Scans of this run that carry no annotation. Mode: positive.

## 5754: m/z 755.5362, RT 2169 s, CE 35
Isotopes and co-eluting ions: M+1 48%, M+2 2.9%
746.467 5
737.343 52
736.256 8
734.024 20
731.783 19
729.015 17
724.455 4
722.885 5
717.564 8
714.597 38
713.992 100
708.938 17
699.154 10
696.223 15
695.499 15
667.484 13
661.076 12
657.543 4
656.415 10
651.730 7
633.393 10
626.664 9
612.129 5
598.905 5
568.540 8
502.660 15
500.341 7
482.260 4
461.160 16
443.895 14
363.024 7
277.088 11

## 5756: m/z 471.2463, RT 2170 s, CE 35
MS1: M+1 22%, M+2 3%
447.659 16
446.954 12
430.020 100
429.364 17
427.953 5
384.099 8
217.995 86
215.988 5
177.035 13

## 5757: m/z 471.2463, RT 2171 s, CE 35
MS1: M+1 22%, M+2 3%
448.656 25
447.860 5
447.096 11
431.115 100
430.146 29
385.232 5
243.030 4
229.014 5
218.985 23
217.918 42
177.019 10

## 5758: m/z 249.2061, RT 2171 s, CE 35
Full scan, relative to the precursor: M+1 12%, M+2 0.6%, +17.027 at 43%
231.189 26
221.273 4
203.238 5
193.170 4
189.243 4
174.992 56
173.085 100
159.039 10
133.176 7
114.983 36
101.116 24
100.120 4

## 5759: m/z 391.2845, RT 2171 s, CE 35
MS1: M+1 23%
342.290 8
341.186 8
279.039 23
260.061 6
195.117 4
167.060 21
149.116 100

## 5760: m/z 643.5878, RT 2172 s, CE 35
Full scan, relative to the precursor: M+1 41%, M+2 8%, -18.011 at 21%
628.512 26
626.604 100
625.272 28
612.339 19
609.291 11
601.273 20
597.528 12
596.686 47
593.009 27
579.665 16
571.135 12
569.195 38
551.789 32
547.727 23
531.417 92
467.186 27
445.809 9
440.775 11
411.432 21
380.697 73
379.188 7
312.926 11
307.346 29
264.824 20
234.247 9
222.742 17

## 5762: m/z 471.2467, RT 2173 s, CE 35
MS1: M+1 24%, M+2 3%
447.655 16
446.797 10
431.135 9
429.949 100
384.089 6
217.955 78
176.999 12

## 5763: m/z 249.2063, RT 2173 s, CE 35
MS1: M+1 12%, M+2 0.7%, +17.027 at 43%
231.029 23
203.253 5
193.052 4
191.021 5
175.109 70
173.185 100
159.165 13
133.065 4
115.001 50
101.044 36

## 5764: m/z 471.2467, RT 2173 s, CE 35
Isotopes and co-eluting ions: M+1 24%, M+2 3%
448.729 13
447.970 8
447.341 5
431.103 100
430.225 39
385.104 6
242.994 4
219.024 23
217.913 50
177.104 10

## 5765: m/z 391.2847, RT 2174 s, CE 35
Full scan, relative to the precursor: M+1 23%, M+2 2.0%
342.338 8
341.341 9
278.836 30
259.951 6
167.081 22
149.098 100

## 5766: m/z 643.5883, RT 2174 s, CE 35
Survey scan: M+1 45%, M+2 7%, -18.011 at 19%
641.879 8
627.133 15
625.917 100
625.030 54
623.919 7
612.489 16
607.388 15
597.254 21
585.408 5
583.381 8
571.401 24
569.474 8
563.287 9
531.555 52
480.809 13
463.470 11
458.044 10
397.150 5
390.402 7
372.139 45
370.427 5
296.936 4
292.896 7
223.920 6

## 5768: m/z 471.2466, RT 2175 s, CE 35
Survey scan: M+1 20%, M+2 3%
447.343 28
429.938 100
427.980 4
384.193 7
217.983 75
176.991 11

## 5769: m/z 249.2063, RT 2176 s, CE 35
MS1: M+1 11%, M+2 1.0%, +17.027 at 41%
230.980 22
175.022 45
172.962 100
159.077 11
133.115 4
117.046 68
114.953 38
101.030 19

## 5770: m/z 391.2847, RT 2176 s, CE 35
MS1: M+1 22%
373.082 5
342.238 8
341.323 7
278.964 24
278.328 8
260.795 4
260.031 7
167.107 27
149.075 100

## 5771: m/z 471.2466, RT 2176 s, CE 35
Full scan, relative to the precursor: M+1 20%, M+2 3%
448.902 9
448.290 10
447.520 13
431.001 100
430.154 31
416.153 4
385.297 4
219.011 20
217.962 46
177.001 8

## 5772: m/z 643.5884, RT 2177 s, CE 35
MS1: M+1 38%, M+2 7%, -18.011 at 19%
627.806 15
627.055 54
625.701 98
624.860 100
619.804 24
618.684 20
607.479 44
602.450 41
601.730 58
596.494 43
593.651 19
589.575 19
583.710 25
580.491 69
565.352 26
555.585 16
545.353 71
531.647 50
530.434 45
527.240 19
525.256 51
507.472 27
470.490 38
457.144 22
445.718 38
425.378 69
399.376 33
387.326 18
372.142 41
357.308 23
356.160 85
335.352 19
327.123 73
294.173 37
282.215 31
223.044 43

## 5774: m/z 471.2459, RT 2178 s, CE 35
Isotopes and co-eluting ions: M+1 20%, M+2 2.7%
430.995 5
429.931 100
428.108 4
384.081 7
218.034 75
177.090 12

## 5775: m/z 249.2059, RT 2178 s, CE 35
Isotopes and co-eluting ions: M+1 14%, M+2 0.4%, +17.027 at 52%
231.005 27
193.106 5
191.079 5
175.011 61
172.975 100
159.041 9
135.109 5
133.174 9
116.982 69
115.056 54
100.982 23

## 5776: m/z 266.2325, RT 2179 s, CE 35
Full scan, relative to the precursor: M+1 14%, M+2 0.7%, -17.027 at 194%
251.167 18
249.169 100
237.947 5

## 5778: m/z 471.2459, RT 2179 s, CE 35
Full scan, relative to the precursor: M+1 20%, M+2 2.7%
454.174 4
453.375 10
448.834 11
448.173 12
447.490 15
446.671 9
431.001 100
429.975 63
425.150 7
385.267 8
243.074 9
229.079 7
219.007 21
217.948 49
177.070 9

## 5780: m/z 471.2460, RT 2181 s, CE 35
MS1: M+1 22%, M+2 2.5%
447.803 9
446.842 20
431.014 5
429.941 100
427.961 6
384.126 7
217.991 81
216.006 4
176.908 12

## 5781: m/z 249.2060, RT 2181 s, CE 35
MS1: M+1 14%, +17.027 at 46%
231.122 31
207.788 8
193.135 5
189.222 5
175.140 49
173.023 100
171.957 6
159.114 13
135.064 6
132.948 13
117.063 69
115.103 49
101.053 21

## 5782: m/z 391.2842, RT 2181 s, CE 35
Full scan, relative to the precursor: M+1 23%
342.321 11
341.240 9
279.035 28
167.074 21
149.039 100

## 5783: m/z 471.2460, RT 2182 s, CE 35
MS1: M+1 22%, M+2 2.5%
454.229 6
453.224 10
448.666 16
447.887 19
446.853 9
430.968 100
429.915 44
385.254 8
243.115 7
228.978 7
219.046 17
217.986 52
178.151 4
177.030 12

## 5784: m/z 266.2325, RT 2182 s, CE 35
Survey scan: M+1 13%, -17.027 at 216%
250.913 13
249.201 100

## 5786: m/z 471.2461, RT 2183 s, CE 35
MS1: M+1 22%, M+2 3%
447.379 25
431.077 4
429.929 100
428.022 5
384.070 7
217.956 75
176.985 11

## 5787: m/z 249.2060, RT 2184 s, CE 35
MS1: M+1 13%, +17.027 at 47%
231.025 29
175.199 52
173.073 100
159.056 10
115.097 26
101.038 19

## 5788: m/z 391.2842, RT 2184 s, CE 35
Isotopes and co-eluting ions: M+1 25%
373.202 4
342.321 6
341.228 8
279.014 30
278.322 4
167.043 20
149.041 100

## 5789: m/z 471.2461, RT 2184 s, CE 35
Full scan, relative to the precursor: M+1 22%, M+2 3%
453.206 9
449.099 4
448.186 31
447.271 6
446.664 7
431.031 100
430.161 61
425.307 4
385.131 5
243.094 6
228.953 9
219.040 26
217.973 53
176.972 12

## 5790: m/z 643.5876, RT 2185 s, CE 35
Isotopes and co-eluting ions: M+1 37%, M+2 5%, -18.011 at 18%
625.615 22
624.900 55
613.194 34
611.245 20
607.029 10
602.554 24
598.425 18
597.521 23
585.364 14
583.796 5
582.984 23
578.631 8
569.525 14
551.323 4
545.269 9
531.523 100
529.234 5
470.228 10
429.958 11
421.306 12
392.141 16
368.440 7
350.802 5
343.382 14
342.140 4
340.008 7
295.312 5
235.287 6

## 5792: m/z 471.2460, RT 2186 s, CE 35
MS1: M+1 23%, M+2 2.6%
431.033 5
430.055 100
429.448 21
428.023 6
384.280 7
217.979 96
215.990 4
176.989 14

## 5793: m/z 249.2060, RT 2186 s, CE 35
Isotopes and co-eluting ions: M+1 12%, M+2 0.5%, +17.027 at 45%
231.134 33
221.177 5
207.086 5
174.933 51
173.185 100
117.012 73
115.057 55
100.957 26

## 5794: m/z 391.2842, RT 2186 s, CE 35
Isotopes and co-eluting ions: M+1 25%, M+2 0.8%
342.282 7
341.178 6
278.862 29
167.066 25
149.106 100

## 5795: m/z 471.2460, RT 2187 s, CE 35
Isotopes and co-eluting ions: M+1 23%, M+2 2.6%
453.268 7
447.785 13
446.949 10
431.003 100
430.090 32
385.224 5
242.924 7
229.043 8
219.089 25
218.006 44
177.011 10

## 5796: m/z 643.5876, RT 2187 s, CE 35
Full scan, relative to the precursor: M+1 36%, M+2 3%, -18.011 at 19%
634.364 65
625.777 58
622.309 38
602.027 38
599.080 22
598.046 18
596.943 49
596.189 92
593.210 37
579.338 23
562.412 31
561.810 33
558.240 32
552.515 17
549.701 36
539.284 73
531.463 100
527.278 17
512.896 24
511.345 22
500.249 92
498.666 42
471.222 26
467.049 23
408.961 31
397.256 27
372.119 80
371.137 22
365.020 44
356.110 86
352.844 34
342.104 17
315.279 38
281.307 16
279.232 19
261.240 17

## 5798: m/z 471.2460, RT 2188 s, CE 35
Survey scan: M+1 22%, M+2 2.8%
447.815 9
447.008 17
429.937 100
428.083 5
384.148 6
218.000 83
176.950 12

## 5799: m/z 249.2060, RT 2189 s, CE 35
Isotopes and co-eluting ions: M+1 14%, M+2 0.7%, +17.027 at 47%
230.969 16
175.082 20
173.026 100
159.102 7
133.123 4
115.027 31
101.006 12

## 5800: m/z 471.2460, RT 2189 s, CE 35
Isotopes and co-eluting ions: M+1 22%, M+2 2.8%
449.043 7
448.317 14
447.479 18
431.016 100
429.987 66
429.382 5
425.134 6
385.090 5
243.046 12
229.082 9
219.024 20
217.934 55
177.114 9

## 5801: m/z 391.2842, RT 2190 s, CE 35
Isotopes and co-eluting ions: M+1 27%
373.302 6
342.265 5
341.309 7
279.039 23
260.714 8
195.188 4
167.049 23
149.065 100

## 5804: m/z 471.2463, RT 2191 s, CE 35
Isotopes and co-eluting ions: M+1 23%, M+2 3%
447.771 13
446.887 13
431.002 5
429.925 100
428.031 7
384.078 8
217.973 79
216.075 5
176.970 11

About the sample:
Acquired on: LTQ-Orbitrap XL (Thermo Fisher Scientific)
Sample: blank injection
Study: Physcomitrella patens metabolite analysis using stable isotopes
